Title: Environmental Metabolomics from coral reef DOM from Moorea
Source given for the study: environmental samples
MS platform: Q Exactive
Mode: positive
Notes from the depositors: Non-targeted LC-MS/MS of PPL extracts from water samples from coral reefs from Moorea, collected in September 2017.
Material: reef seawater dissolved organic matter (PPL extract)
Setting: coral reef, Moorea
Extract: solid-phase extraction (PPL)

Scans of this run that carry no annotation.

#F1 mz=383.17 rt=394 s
95.0492:422 99.0442:543 107.0854:544 109.0650:503 119.0856:484 133.1010:436 145.1010:464 157.1012:568 159.1172:448 161.0964:509 171.1170:458 173.0960:577 175.1122:482 177.0907:432 185.0958:450 189.0909:535 199.1118:613 203.1069:619 213.0919:560 215.1074:462 217.1219:641 227.1073:633 231.1018:609 231.1377:501 241.1238:551 245.1172:993 259.1328:878 273.1127:536 287.1278:762 291.1232:425 305.1387:999 319.1547:588 333.1332:746 347.1492:437 351.1442:539 383.1666:887

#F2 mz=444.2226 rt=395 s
159.0806:498 217.1225:531 219.1022:463 229.1223:476 243.1016:496 243.1375:506 245.1179:463 257.1178:577 271.0967:508 271.1307:591 285.1483:552 289.1072:515 289.1432:669 299.1275:766 303.1222:495 303.1588:478 313.1431:610 317.1019:688 317.1384:744 331.1176:585 331.1545:871 335.1187:492 335.1462:497 345.1340:510 349.1271:713 349.1650:795 359.1491:699 363.1812:558 377.1170:634 377.1633:999 381.1513:490 391.1762:974 395.1254:789 395.1780:789 409.1463:652 409.1943:900

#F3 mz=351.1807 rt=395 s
109.0650:416 119.0855:422 133.1011:428 135.0805:362 145.1014:471 157.1012:450 159.1168:421 161.0965:436 171.1167:554 185.0962:396 187.1120:412 189.0908:387 199.1119:513 203.1065:469 213.0910:429 213.1272:474 217.0859:366 217.1225:394 227.1074:484 227.1434:477 231.1012:430 231.1372:407 241.1230:378 245.1173:557 255.1380:461 259.1324:435 273.1123:494 273.1486:542 287.1284:393 287.1642:668 291.1237:483 315.1589:525 319.1183:356 333.1333:556 333.1693:834 351.1798:999

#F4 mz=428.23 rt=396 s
83.0494:348 213.0918:349 227.1072:388 229.1224:332 231.1019:334 245.1174:393 255.1021:350 259.1313:338 273.1122:492 287.1276:569 297.1481:333 301.1073:440 301.1432:391 305.1383:403 315.1220:568 315.1589:567 319.1174:407 319.1537:340 329.1755:386 333.1330:870 333.1702:461 343.1546:502 347.1483:503 347.1863:456 351.1439:573 357.1697:355 361.1279:689 361.1658:580 365.1595:618 375.1389:473 375.1835:651 379.1360:999 379.1833:463 393.1530:878 393.1922:933 411.1591:484

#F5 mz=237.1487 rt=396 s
93.0699:44 95.0492:26 99.0442:29 105.0700:35 107.0857:47 109.0650:52 117.0700:27 119.0857:47 121.0649:51 121.1013:41 123.0806:51 131.0856:64 133.1012:48 135.0804:68 137.0598:50 139.0756:39 145.1012:34 149.0962:48 151.0755:28 153.0913:27 159.0806:30 159.1170:247 161.0962:41 163.0756:104 163.1119:30 173.1328:41 177.0912:79 177.1269:86 181.0860:138 191.1066:42 191.1430:33 205.0862:32 205.1352:51 219.1036:28 219.1383:124 237.1486:999

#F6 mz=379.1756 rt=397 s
81.0700:231 119.0857:223 123.0805:225 133.1013:269 135.0805:262 145.1014:337 157.1010:239 159.1167:232 161.0962:248 171.1170:327 173.0964:254 175.1102:280 187.1117:263 199.1121:304 203.1069:246 213.0912:241 213.1273:367 215.1072:227 227.1065:327 241.1223:329 245.1164:251 255.1381:430 269.1537:225 273.1123:223 273.1486:326 283.1327:378 287.1281:327 297.1485:301 301.1434:440 315.1590:454 319.1542:250 329.1392:267 343.1542:403 347.1514:317 361.1645:453 379.1754:999

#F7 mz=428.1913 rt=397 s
201.0918:326 227.1076:424 231.1017:312 241.1238:344 245.1173:426 255.1016:385 269.1170:340 273.1122:564 283.1001:328 287.1275:540 287.1638:328 297.1486:347 301.1067:443 301.1432:399 305.1382:420 315.1224:599 315.1588:664 319.1166:372 329.1380:318 329.1750:375 333.1332:745 333.1697:474 343.1544:482 347.1490:639 347.1864:385 351.1438:371 361.1277:595 361.1654:648 365.1597:643 375.1383:324 375.1836:613 379.1384:835 379.1775:329 393.1531:999 393.1927:678 411.1611:538

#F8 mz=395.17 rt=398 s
105.0698:223 109.0649:226 119.0854:214 135.0804:319 145.1012:210 157.1013:256 183.1171:216 187.1122:219 189.0912:204 197.0966:200 197.1327:230 201.1274:200 211.1136:216 215.1068:268 225.1278:212 229.1233:241 239.1071:213 243.1018:285 243.1381:237 257.1171:354 271.1332:402 275.1278:221 285.1119:208 285.1482:270 289.1431:215 299.1277:373 299.1644:214 303.1240:207 313.1428:221 317.1384:416 331.1542:270 345.0515:502 345.1333:227 363.1413:252 377.1563:411 395.1685:999

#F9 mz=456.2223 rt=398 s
109.0649:293 117.0547:387 185.0958:334 229.1227:294 241.1219:321 269.1171:380 271.1331:323 273.1501:314 283.1326:350 287.1276:389 297.1487:355 301.1432:417 311.1279:302 315.1221:369 315.1587:566 325.1432:447 329.1388:381 343.1176:335 343.1545:818 347.1493:422 357.1700:391 361.1282:461 361.1653:548 371.1497:489 375.1830:474 389.1151:395 389.1632:617 393.1985:296 403.1750:713 407.1324:446 407.1780:559 421.1440:434 421.1906:999 439.1564:293 439.1992:297 447.3492:298

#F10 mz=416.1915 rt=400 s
189.0756:456 193.0503:519 203.1072:410 215.1073:485 219.1022:449 229.1227:537 233.1174:577 243.1025:505 247.0968:453 261.1121:555 271.0977:433 271.1314:458 275.1278:623 289.1068:728 289.1425:444 293.1377:406 303.1220:729 303.1583:569 307.1170:533 317.1074:404 321.1329:822 331.1176:404 331.1542:646 335.1112:428 335.1488:681 339.1441:568 349.1279:999 349.1653:586 353.1593:658 363.1422:449 363.1824:544 367.1378:831 367.1746:392 381.1504:829 381.1993:565 399.1609:407

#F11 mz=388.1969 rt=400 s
107.0856:333 109.0651:315 133.1015:284 161.0965:307 173.0962:392 187.1120:411 201.0919:367 203.1064:294 205.0860:323 205.1224:368 215.1069:420 219.1023:361 233.0819:305 233.1175:608 243.1015:433 247.0966:386 247.1328:516 261.1125:682 265.1424:335 275.1278:822 279.1228:433 289.1072:440 293.1381:855 303.1223:503 307.1174:347 307.1537:528 311.1482:331 321.1332:913 321.1700:330 325.1278:273 325.1649:542 335.1485:487 339.1070:276 339.1441:999 353.1591:928 371.1724:364

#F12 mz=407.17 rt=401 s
93.0701:136 107.0855:151 109.0650:178 133.1012:141 149.0966:120 157.1018:147 173.0961:166 187.1112:122 189.0907:120 199.1122:144 201.0907:116 213.1279:118 223.1125:118 227.1073:158 229.1225:145 241.1227:193 255.1372:193 269.1171:139 283.1325:165 283.1689:122 287.1270:142 301.1437:191 311.1321:140 311.1640:141 315.1587:147 325.1793:124 329.1383:225 329.1754:135 343.1537:151 343.1916:130 347.1506:126 371.1854:160 375.1439:164 389.1534:239 389.2054:158 407.1682:999

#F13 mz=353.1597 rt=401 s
105.0701:274 107.0852:258 123.0804:257 129.0181:557 130.0219:256 135.0806:280 143.0340:321 145.1011:350 159.0804:268 159.1169:309 173.0962:459 177.0910:251 185.0809:342 186.0844:459 187.1120:435 189.0912:271 201.0910:403 201.1276:251 215.1069:538 229.1226:485 243.1020:378 243.1383:368 247.1324:308 257.1173:431 257.1543:278 261.1124:306 275.1278:550 289.1439:328 293.1384:266 303.1223:411 317.1383:370 317.1753:278 321.1317:320 335.1484:430 335.1857:349 353.1580:999

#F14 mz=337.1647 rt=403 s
93.0699:228 107.0855:236 109.0649:242 119.0856:261 121.0649:230 121.1013:279 145.1015:325 157.1014:421 159.1171:229 161.0962:261 171.1169:380 173.0960:312 185.0959:236 185.1328:285 187.1120:279 189.0911:257 199.1116:328 203.1064:308 213.1275:338 217.0863:243 217.1223:433 227.1080:244 231.1018:262 231.1381:389 241.1223:296 245.1161:278 245.1538:300 259.1329:507 273.1485:479 277.1074:252 277.1407:277 287.1278:273 291.1592:362 301.1432:337 319.1541:576 337.1636:999

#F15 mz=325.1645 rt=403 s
83.0494:616 107.0856:510 109.0650:529 119.0855:824 121.1011:535 131.0857:514 133.1013:579 145.1011:618 147.0807:515 159.0805:577 159.1170:751 161.0962:552 163.0757:529 173.0965:734 173.1329:526 177.0914:584 187.1113:701 191.1066:712 201.0910:523 201.1274:642 205.0863:705 205.1221:647 215.1066:723 219.1018:706 219.1375:818 229.1229:824 233.0815:546 233.1173:722 247.0958:538 247.1330:999 261.1497:795 275.1286:870 289.1440:626 293.1392:618 307.1545:966 325.1646:997

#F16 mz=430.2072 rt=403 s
89.0598:342 173.0956:309 215.1072:511 229.1224:423 233.1164:299 243.1022:340 257.1174:429 261.1128:342 271.1319:288 275.0918:288 275.1281:464 285.1127:484 289.1094:281 289.1438:360 293.1381:311 299.1283:307 299.1646:284 303.1224:547 303.1590:313 317.1384:712 317.1757:286 321.1339:489 331.1177:404 331.1543:300 335.1116:309 335.1491:914 345.1329:428 345.1705:313 349.1330:381 349.1626:456 353.1599:321 363.1442:999 367.1772:402 377.1570:470 381.1566:784 395.1693:895

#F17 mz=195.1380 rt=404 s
79.0544:52 81.0702:47 83.0494:32 85.0650:108 89.0599:38 91.0546:41 93.0700:201 95.0857:63 105.0701:50 107.0856:256 109.0648:48 109.1012:126 111.0805:160 117.0700:35 119.0857:188 121.0649:91 121.1013:812 123.0804:28 133.1014:31 135.0444:32 135.0805:203 135.1169:177 137.0962:999 139.0754:29 149.0236:155 149.0600:44 149.0962:90 149.1326:220 152.0834:62 153.0911:272 153.1273:36 159.1170:88 163.0755:52 177.0914:104 177.1275:330 195.1383:392

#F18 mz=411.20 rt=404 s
95.0492:729 95.0856:680 97.0649:631 107.0853:777 109.0648:651 119.0857:831 121.0651:704 133.1012:675 135.0806:714 171.1167:790 175.1116:642 185.0963:621 187.1120:785 203.1065:841 213.0917:752 215.1068:721 217.1230:683 219.1020:653 227.1074:844 231.1011:791 241.1232:645 245.1168:834 255.1016:748 255.1389:647 269.1514:654 273.1129:735 283.1328:662 301.1062:714 301.1435:747 315.1231:838 315.1591:999 319.1182:624 333.1328:832 351.1449:634 361.1655:884 375.1820:673

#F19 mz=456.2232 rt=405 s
93.0700:376 99.0444:350 105.0698:337 109.0649:366 133.1010:370 217.1216:378 227.1071:402 245.1179:335 255.1387:345 259.1323:339 269.1175:453 283.1326:519 297.1485:333 301.1434:427 315.1225:390 315.1594:448 325.1433:457 329.1385:499 343.1544:819 347.1501:345 357.1694:432 361.1278:504 361.1666:643 371.1494:490 375.1416:351 375.1825:631 379.1808:401 389.1619:679 393.1953:424 403.1761:853 407.1315:338 407.1769:680 421.1446:466 421.1907:999 424.1484:439 447.3479:554

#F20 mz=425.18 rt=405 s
81.0700:225 105.0702:232 109.0649:321 119.0856:242 123.0805:235 135.0804:241 145.1016:257 147.0806:239 157.1014:236 159.0806:229 161.0964:235 171.1171:265 173.0961:351 183.1173:225 185.0960:271 191.1072:268 213.1277:231 227.1072:325 231.1004:250 241.1231:272 245.1174:262 255.1013:234 255.1391:266 269.1174:366 283.1330:296 287.1281:363 297.1119:246 297.1480:232 301.1436:413 315.1223:302 329.1384:307 333.1339:242 347.1491:485 375.1416:336 393.1577:224 425.1826:999

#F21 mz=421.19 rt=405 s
81.0700:152 93.0700:176 95.0492:234 99.0441:346 109.0649:168 117.0546:241 119.0858:185 133.1013:148 135.0806:146 145.1011:159 161.0964:141 171.1168:141 173.0960:169 199.1118:180 215.1066:153 241.1227:146 269.1169:192 269.1526:155 279.1378:162 283.1336:198 297.1487:162 311.1268:155 311.1635:138 315.1590:159 325.1441:190 329.1382:138 329.1751:141 343.1550:201 357.1723:221 361.1663:138 371.1479:175 375.1792:162 385.1641:150 389.1597:216 403.1700:264 421.1856:999

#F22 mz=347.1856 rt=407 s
81.0700:203 107.0857:252 111.0440:318 119.0855:202 129.0181:355 133.1016:200 135.0803:200 145.1018:265 157.1011:197 159.1173:194 161.0960:203 163.0754:209 171.1170:266 173.0970:257 187.1114:188 195.1172:197 197.1327:192 199.1117:233 213.1279:217 223.1129:189 227.1073:274 227.1431:238 241.1231:301 255.1384:255 269.1189:189 269.1538:214 270.1435:214 280.1245:194 283.1696:390 287.1288:240 301.1432:244 301.1798:271 311.1638:379 329.1379:310 329.1748:708 347.1858:999

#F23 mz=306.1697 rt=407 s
93.0701:97 105.0699:34 107.0855:29 149.0598:160 151.0755:168 197.1328:85 199.1484:44 207.1172:22 215.1434:162 225.1280:169 227.1434:80 243.1382:265 253.1228:54 271.1330:999 274.1051:20 289.1434:854 306.1712:61

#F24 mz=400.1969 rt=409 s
119.0855:206 189.0916:200 199.1124:197 203.1066:253 204.1747:321 213.0921:247 217.1228:233 227.1071:276 231.1020:235 231.1376:271 245.1174:364 255.1019:247 259.1327:462 263.1280:213 273.1121:401 277.1432:344 287.1277:488 287.1638:493 291.1227:300 301.1432:224 305.1382:688 305.1745:231 315.1221:301 315.1592:280 319.1169:231 319.1539:556 323.1487:386 333.1331:599 333.1701:421 337.1648:418 347.1486:432 347.1861:366 351.1446:819 365.1591:999 365.1973:384 383.1702:428

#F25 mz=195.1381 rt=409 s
79.0544:136 81.0700:92 83.0493:67 85.0649:119 89.0598:134 91.0544:105 93.0699:360 95.0491:119 95.0855:112 97.0648:66 105.0699:89 107.0856:432 109.0647:116 109.1013:151 111.0805:175 117.0697:73 119.0856:344 121.0650:148 121.1013:863 123.0807:88 131.0855:89 133.1010:77 135.0446:83 135.0805:408 135.1169:679 137.0962:999 149.0235:353 149.0963:205 149.1327:264 153.0910:102 159.1169:162 163.0757:164 167.1068:62 177.0912:150 177.1274:464 195.1382:402

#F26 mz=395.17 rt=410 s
95.0856:205 107.0855:261 109.0649:260 119.0857:256 159.0808:256 159.1167:236 171.1171:263 173.0965:244 187.1120:221 201.0912:197 211.1132:210 215.1071:298 229.1223:334 239.1074:210 243.1377:278 253.1228:196 257.1174:347 257.1538:292 271.1330:298 271.1685:291 285.1176:220 285.1481:215 289.1430:259 299.1273:342 299.1641:280 317.1421:314 317.1697:283 331.1536:245 331.1908:197 345.1331:262 359.1505:232 359.1801:199 363.1446:294 377.1540:309 377.2032:235 395.1683:999

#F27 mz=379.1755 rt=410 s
105.0698:201 107.0856:243 121.1015:192 122.0603:261 145.1017:198 157.1015:289 159.1169:223 171.1165:290 173.0963:214 182.0816:302 185.0964:199 187.1119:238 199.1125:237 203.1060:197 213.0910:196 213.1275:308 215.1070:226 227.1075:234 231.1008:214 241.1222:370 255.1378:300 259.1330:200 269.1177:194 269.1511:205 273.1485:293 283.1330:357 287.1280:201 301.1433:384 315.1590:314 319.1547:287 329.1385:252 333.1698:245 343.1537:275 347.1515:256 361.1650:495 379.1746:999

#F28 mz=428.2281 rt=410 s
89.0599:448 99.0442:566 189.0909:415 203.1067:486 205.1220:447 227.1078:493 231.1017:450 245.1175:497 255.1025:491 255.1383:455 269.1538:434 273.1134:510 273.1464:459 287.1279:717 287.1638:452 301.1434:497 305.1376:452 315.1222:613 315.1590:819 319.1177:483 319.1497:478 333.1331:842 333.1705:751 343.1539:500 347.1489:688 347.1862:613 351.1443:661 361.1275:632 361.1651:919 365.1578:680 375.1824:838 379.1384:999 379.1764:757 393.1461:840 393.1984:947 411.1568:514

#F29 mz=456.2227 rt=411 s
99.0441:444 107.0857:410 109.0649:327 173.0961:382 189.0918:334 227.1068:440 241.1232:366 255.1379:395 269.1189:412 269.1519:370 283.1327:449 287.1277:462 297.1477:337 301.1435:594 311.1276:331 315.1227:409 315.1596:477 325.1436:397 329.1385:598 333.1693:356 343.1540:823 347.1499:436 357.1704:455 361.1285:488 361.1660:764 371.1491:444 375.1402:367 375.1821:615 379.1785:379 389.1618:801 403.1753:706 407.1303:405 407.1751:717 421.1891:999 439.2042:403 447.3466:399

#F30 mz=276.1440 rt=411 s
87.0442:251 155.0704:999 173.0810:206 191.0913:20 241.1071:106 259.1176:458 276.1434:121

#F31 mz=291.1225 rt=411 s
93.0699:22 95.0492:24 121.0285:999 121.0648:75 123.0441:189 129.0182:31 135.0805:205 161.0964:37 171.0805:104 173.0961:20 183.0653:70 185.0960:50 189.0911:102 197.0810:84 199.0756:24 203.1068:50 213.0912:157 215.1069:35 217.0862:230 231.1017:188 241.0861:39 245.1172:239 259.0964:155 291.1225:49

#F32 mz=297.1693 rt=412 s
93.0699:68 107.0856:89 119.0855:81 121.1013:79 123.0804:59 131.0856:68 133.1014:62 135.0802:60 135.1169:87 145.1015:70 149.0961:72 149.1328:67 151.1118:60 159.0806:75 159.1169:66 163.1116:66 173.0962:71 177.0914:109 177.1277:160 181.1222:117 187.0754:56 191.1068:94 195.1379:88 201.1278:58 205.0866:84 205.1224:166 219.1022:114 219.1382:61 223.1331:999 237.1117:71 237.1486:147 247.0964:59 247.1333:56 265.1050:68 279.1590:112 297.1688:145

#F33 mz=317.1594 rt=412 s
87.0441:33 101.0233:78 111.0077:44 119.0339:68 119.0852:20 129.0183:999 139.0027:275 141.0546:36 143.0340:640 153.0188:23 157.0133:297 157.1009:21 161.0445:26 161.0955:21 171.0289:325 171.1171:24 183.0654:345 183.1169:21 185.0810:527 187.0603:44 215.0908:71 217.1069:79 243.1204:28 257.1341:26 299.1494:54

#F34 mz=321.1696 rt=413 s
93.0697:189 107.0856:216 109.0650:272 119.0857:271 121.1013:196 123.0806:289 131.0853:197 133.1012:201 137.0962:201 145.1011:287 157.1014:254 159.0915:195 159.1168:254 161.0963:221 171.1163:235 173.0964:268 173.1329:260 185.0968:199 187.1118:298 197.1328:204 201.0914:289 201.1277:334 215.1076:240 215.1431:298 219.1019:188 229.1233:294 243.1016:205 243.1378:400 257.1538:396 261.1479:327 275.1279:229 275.1642:359 285.1483:446 303.1223:255 303.1589:660 321.1696:999

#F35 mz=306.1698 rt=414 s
85.0274:23 91.0532:21 93.0688:200 105.0698:33 107.0843:51 121.0649:34 147.0803:24 149.0598:65 151.0754:218 161.0962:34 163.0751:20 189.0916:22 197.1326:77 207.1182:23 215.1432:160 225.1278:147 227.1428:25 239.1282:58 243.1381:231 253.1223:35 271.1326:713 289.1433:999 306.1711:65

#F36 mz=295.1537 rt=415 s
97.0649:326 105.0699:336 107.0855:396 119.0857:465 121.1011:456 123.0805:326 131.0856:386 133.1014:375 145.1011:400 147.0805:382 147.1168:344 149.0961:283 157.1015:428 161.0960:487 171.1170:355 173.0963:284 175.0752:466 175.1118:703 189.0910:400 189.1274:496 191.1067:315 199.1121:299 203.0700:290 203.1067:540 217.0875:369 217.1225:875 221.1166:364 231.1376:550 235.0952:320 235.1319:513 245.1170:446 249.1481:455 259.1332:533 263.1269:457 277.1437:800 295.1531:999

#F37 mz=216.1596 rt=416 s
86.0965:824 128.1070:738 170.1176:999 174.1489:111 216.1591:23

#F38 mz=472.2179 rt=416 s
87.0441:510 89.0599:950 99.0442:999 109.0649:341 133.0863:489 135.0803:419 159.0806:339 177.0915:338 215.1080:356 229.1227:400 271.1333:375 283.1323:313 285.1123:492 285.1480:318 299.1274:520 303.1230:370 313.1433:513 317.1388:422 327.1230:426 331.1538:459 341.1393:441 345.1335:663 359.1492:706 363.1432:428 373.1669:369 377.1615:625 387.1403:381 391.1757:402 395.1730:426 405.1505:710 409.1860:321 419.1621:450 423.1635:727 437.1772:837 447.3498:436 472.2113:385

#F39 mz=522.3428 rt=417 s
79.0545:12 81.0338:16 81.0701:16 82.0653:14 91.0544:16 93.0700:30 95.0491:10 95.0857:14 105.0702:18 107.0859:12 109.0651:19 110.0965:466 119.0857:10 121.0649:10 123.0806:10 133.1013:9 135.0807:11 150.1279:14 151.0756:11 161.0966:12 165.0913:10 416.3160:82 434.3271:151 486.3224:49 504.3325:176 522.3429:999

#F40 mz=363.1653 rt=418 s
111.0078:20 115.0754:999 129.0183:633 139.0027:81 157.0133:190 183.0654:35 185.0810:152 203.0911:21 217.0345:66
